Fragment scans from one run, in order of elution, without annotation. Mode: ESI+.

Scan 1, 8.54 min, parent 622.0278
[104.106] 5
[124.999] 4
[170.972] 6
[184.074] 29
[212.913] 4
[225.996] 4
[228.911] 5
[248.916] 10
[267.943] 10
[311.945] 7
[319.723] 4
[325.037] 4
[331.953] 7
[351.965] 4
[393.976] 6
[475.999] 5
[524.118] 4
[524.367] 6
[540.010] 12
[552.795] 4
[619.313] 8
[622.029] 100

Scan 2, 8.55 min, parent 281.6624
[97.063] 13
[104.105] 42
[112.992] 28
[125.000] 22
[148.990] 13
[149.101] 14
[155.109] 13
[162.110] 14
[165.169] 21
[166.062] 15
[178.050] 26
[178.958] 13
[184.075] 100
[201.140] 15
[213.079] 14
[223.249] 15
[231.151] 13
[240.032] 24
[240.101] 87
[241.093] 13
[242.104] 15
[280.099] 13

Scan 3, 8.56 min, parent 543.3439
[86.095] 13
[95.087] 4
[104.108] 9
[146.982] 100
[164.991] 10
[184.073] 12
[212.047] 4
[240.097] 17
[244.154] 4
[285.277] 10
[286.942] 3
[318.082] 4
[341.306] 67
[342.308] 11
[343.186] 4
[376.036] 4
[395.297] 3
[487.284] 65
[488.302] 4
[506.296] 6
[513.803] 6
[543.343] 56

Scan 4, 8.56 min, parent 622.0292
[83.085] 5
[104.105] 4
[124.994] 4
[184.073] 16
[189.963] 4
[229.919] 5
[245.937] 4
[246.915] 4
[250.910] 5
[267.937] 8
[291.931] 3
[329.948] 8
[352.932] 3
[455.988] 4
[465.362] 3
[490.830] 3
[539.997] 16
[553.840] 4
[558.028] 8
[620.305] 7
[620.394] 3
[622.026] 100

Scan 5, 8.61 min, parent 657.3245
[160.044] 10
[184.073] 22
[185.074] 23
[211.093] 21
[217.121] 13
[285.153] 11
[286.153] 11
[288.128] 12
[294.991] 10
[316.159] 14
[329.178] 13
[373.211] 13
[389.203] 11
[405.128] 11
[446.235] 12
[452.166] 10
[464.243] 10
[505.305] 11
[562.211] 12
[583.250] 26
[598.300] 19
[657.321] 100

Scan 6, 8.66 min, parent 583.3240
[124.942] 11
[125.001] 29
[151.157] 10
[155.011] 18
[184.072] 100
[226.066] 12
[235.035] 13
[242.191] 12
[245.179] 14
[286.075] 12
[341.304] 40
[342.297] 14
[390.163] 11
[391.261] 11
[486.929] 11
[495.279] 12
[502.831] 11
[533.069] 10
[580.396] 14
[580.786] 13
[581.392] 11
[581.819] 12

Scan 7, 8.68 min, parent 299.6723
[86.097] 18
[95.046] 11
[104.106] 19
[110.105] 14
[112.989] 36
[118.920] 36
[130.026] 12
[131.002] 21
[136.933] 16
[162.946] 41
[164.952] 15
[166.064] 18
[167.042] 11
[172.950] 22
[184.070] 58
[228.978] 11
[230.249] 13
[246.990] 13
[258.043] 12
[281.253] 11
[291.170] 72
[299.673] 100

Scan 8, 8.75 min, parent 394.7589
[95.089] 13
[104.104] 13
[124.041] 18
[125.000] 34
[137.059] 13
[156.019] 15
[162.943] 21
[184.072] 25
[193.050] 15
[220.190] 19
[246.219] 13
[282.172] 15
[291.167] 100
[299.673] 30
[301.198] 13
[308.678] 17
[311.177] 17
[351.736] 20
[355.043] 16
[371.772] 24
[372.263] 13
[393.158] 13

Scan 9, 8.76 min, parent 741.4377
[125.000] 3
[184.072] 52
[185.077] 3
[199.141] 2
[227.093] 3
[277.121] 2
[397.238] 2
[399.258] 3
[403.207] 2
[404.192] 3
[463.205] 2
[546.349] 2
[571.804] 2
[601.518] 5
[679.909] 2
[706.036] 2
[733.295] 2
[737.492] 8
[738.020] 2
[738.493] 7
[739.488] 2
[741.438] 100

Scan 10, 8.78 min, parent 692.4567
[89.061] 10
[104.106] 11
[131.072] 14
[133.085] 7
[184.072] 100
[185.077] 12
[240.105] 7
[271.113] 8
[271.144] 7
[277.218] 9
[381.343] 6
[389.167] 8
[504.317] 7
[588.908] 6
[603.412] 10
[616.142] 6
[625.312] 9
[643.933] 8
[648.449] 9
[673.947] 7
[689.506] 7
[692.457] 88

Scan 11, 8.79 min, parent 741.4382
[81.068] 4
[104.105] 4
[129.101] 7
[135.116] 4
[184.072] 100
[185.073] 10
[220.104] 6
[293.206] 4
[298.128] 4
[301.114] 5
[302.134] 4
[335.070] 4
[379.669] 4
[567.360] 4
[601.518] 4
[602.527] 10
[607.281] 6
[658.226] 5
[695.438] 4
[724.406] 4
[738.494] 5
[741.442] 81

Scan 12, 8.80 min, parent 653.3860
[105.097] 2
[127.023] 3
[137.096] 2
[183.060] 2
[184.074] 3
[209.112] 2
[271.116] 3
[299.146] 3
[334.962] 3
[347.224] 2
[350.914] 2
[398.258] 3
[425.346] 2
[510.371] 2
[517.322] 3
[607.388] 2
[610.484] 3
[649.461] 2
[650.279] 3
[650.450] 10
[651.436] 7
[653.388] 100

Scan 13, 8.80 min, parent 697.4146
[104.109] 6
[125.000] 3
[148.050] 2
[184.072] 100
[271.147] 2
[694.477] 5
[697.417] 56

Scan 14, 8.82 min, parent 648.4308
[89.055] 10
[125.000] 11
[133.089] 6
[147.083] 8
[163.025] 7
[184.071] 100
[191.101] 5
[205.986] 5
[233.189] 8
[277.212] 14
[278.220] 6
[296.955] 5
[331.133] 6
[371.753] 7
[450.706] 5
[502.342] 6
[593.632] 8
[619.105] 7
[642.974] 8
[646.353] 6
[646.410] 36
[648.433] 76

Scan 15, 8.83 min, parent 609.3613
[80.948] 3
[86.100] 3
[123.120] 3
[125.004] 3
[132.071] 3
[143.043] 3
[162.083] 3
[184.073] 20
[192.113] 2
[203.014] 3
[228.040] 3
[273.968] 3
[279.086] 3
[363.172] 3
[448.758] 4
[493.288] 3
[530.342] 3
[559.628] 3
[591.858] 3
[606.432] 9
[607.317] 3
[609.359] 100

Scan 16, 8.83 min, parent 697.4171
[86.096] 4
[124.998] 9
[137.140] 2
[162.953] 3
[184.073] 100
[347.227] 3
[513.355] 2
[694.466] 5
[697.413] 26

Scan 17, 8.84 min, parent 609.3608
[128.110] 1
[151.083] 2
[183.959] 2
[184.073] 11
[185.076] 3
[188.083] 1
[189.101] 1
[191.069] 1
[208.127] 1
[227.094] 1
[243.083] 2
[289.117] 2
[359.173] 2
[400.233] 1
[556.416] 1
[564.909] 1
[565.066] 2
[605.433] 2
[606.429] 3
[607.398] 2
[607.445] 4
[609.361] 100

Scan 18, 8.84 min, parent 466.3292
[85.100] 6
[159.119] 4
[176.070] 5
[184.072] 5
[187.144] 7
[277.235] 5
[294.317] 74
[294.355] 5
[295.319] 18
[301.224] 5
[312.324] 30
[321.204] 5
[337.242] 5
[371.272] 5
[409.760] 7
[411.330] 5
[425.299] 13
[432.366] 5
[447.345] 9
[449.331] 10
[450.331] 7
[466.332] 100

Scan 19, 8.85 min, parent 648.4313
[80.945] 5
[104.109] 5
[109.023] 5
[150.100] 5
[184.072] 100
[193.117] 5
[233.190] 7
[277.219] 9
[278.218] 5
[296.231] 6
[346.149] 5
[357.205] 5
[390.177] 5
[394.178] 5
[417.292] 5
[533.143] 6
[546.341] 5
[581.292] 5
[634.420] 5
[646.289] 7
[646.402] 22
[648.440] 16

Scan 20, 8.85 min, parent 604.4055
[89.058] 7
[104.106] 7
[121.064] 25
[125.999] 7
[154.938] 7
[173.132] 7
[180.945] 7
[184.074] 46
[233.190] 8
[277.208] 11
[327.125] 7
[331.135] 13
[338.872] 8
[341.309] 24
[342.312] 9
[443.273] 7
[454.899] 8
[475.224] 7
[524.344] 8
[532.755] 7
[560.379] 8
[604.411] 100

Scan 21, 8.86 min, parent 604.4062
[116.990] 16
[123.116] 24
[131.078] 12
[173.935] 15
[184.074] 52
[194.158] 14
[216.991] 14
[233.193] 36
[277.208] 22
[315.135] 13
[333.223] 16
[341.305] 44
[383.174] 12
[425.140] 13
[436.251] 16
[463.239] 15
[468.775] 12
[495.682] 12
[546.359] 16
[563.363] 12
[574.947] 13
[604.412] 100

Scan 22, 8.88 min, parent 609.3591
[81.069] 6
[184.075] 44
[196.000] 6
[197.076] 7
[199.058] 8
[203.024] 6
[205.183] 7
[224.923] 5
[256.004] 7
[259.945] 6
[271.150] 5
[307.064] 6
[309.195] 6
[331.268] 5
[377.112] 5
[445.229] 5
[455.144] 6
[496.935] 6
[543.748] 9
[584.326] 7
[606.415] 26
[609.362] 100

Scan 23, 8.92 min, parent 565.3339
[81.070] 6
[97.063] 4
[142.942] 6
[155.069] 5
[170.064] 4
[176.062] 4
[184.074] 12
[197.085] 8
[276.903] 4
[277.049] 4
[284.772] 4
[327.282] 4
[337.210] 4
[345.204] 4
[403.216] 4
[453.214] 4
[521.915] 4
[522.797] 5
[523.045] 4
[528.376] 4
[562.376] 5
[565.337] 100

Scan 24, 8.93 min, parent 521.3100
[86.095] 8
[104.107] 33
[124.999] 17
[132.089] 2
[145.025] 3
[154.995] 2
[160.962] 3
[184.073] 100
[185.072] 3
[220.919] 2
[252.101] 2
[291.083] 2
[295.169] 2
[341.298] 4
[361.242] 2
[362.277] 2
[379.242] 3
[423.209] 2
[503.764] 2
[506.373] 2
[507.500] 2
[521.307] 87

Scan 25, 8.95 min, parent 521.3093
[86.096] 9
[104.108] 36
[125.000] 12
[125.097] 2
[184.073] 100
[185.081] 2
[251.134] 3
[299.207] 3
[341.304] 4
[342.309] 4
[392.324] 3
[403.651] 2
[430.233] 2
[433.366] 2
[455.187] 3
[459.242] 3
[502.331] 3
[503.395] 2
[506.362] 7
[508.391] 3
[518.332] 3
[521.310] 80

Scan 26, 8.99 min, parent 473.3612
[81.066] 12
[81.073] 14
[86.096] 17
[97.106] 14
[121.065] 12
[179.087] 14
[184.069] 15
[191.181] 14
[198.970] 15
[205.160] 13
[207.203] 14
[210.042] 14
[252.148] 15
[261.195] 14
[283.691] 14
[316.185] 20
[345.160] 12
[359.206] 13
[430.715] 12
[470.760] 12
[471.294] 14
[473.366] 100

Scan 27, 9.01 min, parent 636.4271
[86.097] 3
[113.062] 4
[124.998] 11
[184.074] 100
[185.075] 9
[195.030] 3
[241.158] 4
[309.245] 3
[334.236] 3
[335.005] 3
[359.160] 4
[403.375] 3
[413.310] 3
[451.225] 3
[491.364] 3
[505.232] 4
[524.131] 4
[560.221] 3
[563.406] 4
[593.841] 3
[597.462] 3
[636.425] 45

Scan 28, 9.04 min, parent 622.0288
[183.979] 5
[184.075] 7
[186.960] 4
[204.975] 5
[227.929] 6
[229.927] 7
[245.938] 6
[248.917] 4
[267.940] 5
[271.933] 5
[309.129] 4
[311.187] 4
[311.956] 6
[353.205] 5
[391.969] 4
[467.243] 4
[478.006] 6
[540.000] 18
[558.012] 6
[618.407] 8
[619.447] 6
[622.029] 100

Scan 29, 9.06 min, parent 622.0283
[107.089] 3
[184.071] 14
[204.080] 3
[208.025] 4
[227.928] 6
[245.931] 8
[247.931] 5
[289.952] 3
[311.943] 7
[316.946] 4
[393.965] 5
[413.972] 5
[455.261] 4
[455.983] 5
[472.182] 4
[477.999] 4
[495.844] 5
[540.006] 14
[541.001] 4
[558.017] 9
[619.381] 4
[622.026] 100

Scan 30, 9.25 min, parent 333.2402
[103.075] 5
[105.066] 4
[123.084] 3
[140.894] 4
[141.158] 3
[165.046] 2
[173.947] 4
[178.090] 3
[185.025] 3
[203.178] 2
[204.876] 3
[218.116] 2
[232.890] 3
[240.282] 3
[272.139] 1
[272.246] 4
[290.891] 3
[312.901] 3
[313.217] 4
[315.191] 5
[331.314] 2
[333.238] 100

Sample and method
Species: Homo sapiens
Instrument: maXis 4G
Preparation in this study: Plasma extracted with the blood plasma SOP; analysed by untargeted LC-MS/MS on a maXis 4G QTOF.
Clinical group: healthy
Material: blood plasma
Study: Nobel twin study blood plasma
MassIVE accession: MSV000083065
